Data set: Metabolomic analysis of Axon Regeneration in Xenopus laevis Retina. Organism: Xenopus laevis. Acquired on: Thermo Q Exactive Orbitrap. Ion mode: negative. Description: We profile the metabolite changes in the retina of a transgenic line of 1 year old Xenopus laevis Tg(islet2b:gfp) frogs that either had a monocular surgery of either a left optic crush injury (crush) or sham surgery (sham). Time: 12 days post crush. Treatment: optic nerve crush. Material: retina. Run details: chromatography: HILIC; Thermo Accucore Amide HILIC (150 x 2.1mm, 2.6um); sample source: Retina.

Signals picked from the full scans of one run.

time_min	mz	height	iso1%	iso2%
0.64	144.9908	2.6e4	-	-
0.64	258.9847	2.1e4	-	-
0.64	134.8597	1.4e4	-	-
0.64	148.9516	1.3e4	-	-
0.64	179.9021	1.0e4	-	-
0.64	189.8920	5.6e3	-	-
0.64	181.8992	5.3e3	-	-
0.64	194.9238	4.7e3	-	-
0.64	87.7155	3.1e3	-	-
0.64	789.4152	3.1e3	-	-
0.66	92.0059	4.3e4	-	-
0.66	125.8980	2.9e4	-	-
0.66	107.9926	2.8e4	-	-
0.66	68.9944	2.3e4	-	-
0.66	248.8023	1.4e4	-	-
0.66	139.8960	1.2e4	-	-
0.66	316.7267	1.1e4	-	-
0.66	91.0042	1.1e4	-	-
0.66	260.1405	9.5e3	-	-
0.66	181.8602	9.3e3	-	-
0.66	118.0134	8.2e3	-	-
0.66	146.9073	8.0e3	-	-
0.66	132.8704	7.9e3	-	-
0.66	789.4305	3.8e3	-	-
0.66	201.8969	3.7e3	-	-
0.66	183.8571	3.0e3	-	-
0.66	270.7937	2.9e3	-	-
0.66	132.8822	2.9e3	-	-
0.66	321.9763	2.7e3	-	-
0.66	267.8132	2.7e3	-	-
0.67	214.1346	5.2e4	14	-
0.67	246.8050	4.9e4	-	-
0.67	312.7313	3.8e4	-	-
0.67	391.1891	3.7e4	-	-
0.67	125.8991	3.7e4	-	-
0.67	178.8148	3.1e4	-	-
0.67	314.7291	3.0e4	-	-
0.67	105.9592	2.9e4	-	-
0.67	173.0843	2.3e4	13	-
0.67	132.8695	2.2e4	-	-
0.67	138.0046	2.0e4	-	-
0.67	132.8641	1.9e4	-	-
0.67	127.8963	1.1e4	-	-
0.67	214.8796	1.0e4	-	-
0.67	300.0967	9.7e3	-	-
0.67	222.0800	9.0e3	-	-
0.67	165.9021	8.3e3	-	-
0.67	246.1247	8.0e3	-	-
0.67	185.8651	6.6e3	-	-
0.67	110.9326	5.0e3	-	-
0.67	249.0994	4.7e3	-	-
0.67	132.8730	4.4e3	-	-
0.67	212.8817	4.3e3	-	-
0.67	132.8626	4.3e3	-	-
0.67	346.1868	4.2e3	-	-
0.67	156.8719	3.8e3	-	-
0.67	250.8002	3.2e3	-	-
0.67	132.8827	3.1e3	-	-
0.67	224.9988	2.7e3	-	-
0.69	172.8671	3.2e4	-	-
0.69	146.9377	2.9e4	-	-
0.69	176.8166	2.6e4	-	-
0.69	180.8128	7.7e3	-	-
0.69	132.8513	5.4e3	-	-
0.69	315.8044	5.3e3	-	-
0.69	174.8642	5.1e3	-	-
0.69	438.2433	4.7e3	-	-
0.69	789.3878	4.7e3	-	-
0.69	235.8247	4.5e3	-	-
0.69	87.7130	3.9e3	-	-
0.69	287.1515	3.8e3	-	-
0.69	167.0046	3.3e3	-	-
0.71	265.1480	5.4e4	12	-
0.71	215.0728	5.7e3	-	-
0.71	293.1794	3.7e3	-	-
0.73	197.8014	3.1e3	-	-
0.74	187.0412	4.4e4	-	-
0.74	186.0449	1.1e4	-	-
0.74	339.1999	6.8e3	-	-
0.74	224.9707	6.8e3	-	-
0.76	162.9815	5.2e4	-	-
0.78	224.8031	3.7e4	-	-
0.78	190.9998	3.2e4	-	-
0.78	138.0045	1.5e4	-	-
0.78	311.1688	1.4e4	22	-
0.78	249.8079	5.3e3	-	-
0.78	498.2799	3.0e3	-	-
0.78	484.2640	2.5e3	-	-
0.80	180.8990	4.0e4	-	-
0.80	316.7391	3.6e4	-	-
0.80	158.8458	2.9e4	-	-
0.80	289.7437	2.8e4	-	-
0.80	287.7466	2.5e4	-	-
0.80	325.1843	2.4e4	21	-
0.80	146.9377	2.4e4	-	-
0.80	189.9310	2.1e4	-	-
0.80	126.9039	1.6e4	-	-
0.80	186.0014	1.6e4	-	-
0.80	128.9585	1.5e4	-	-
0.80	182.8960	1.2e4	-	-
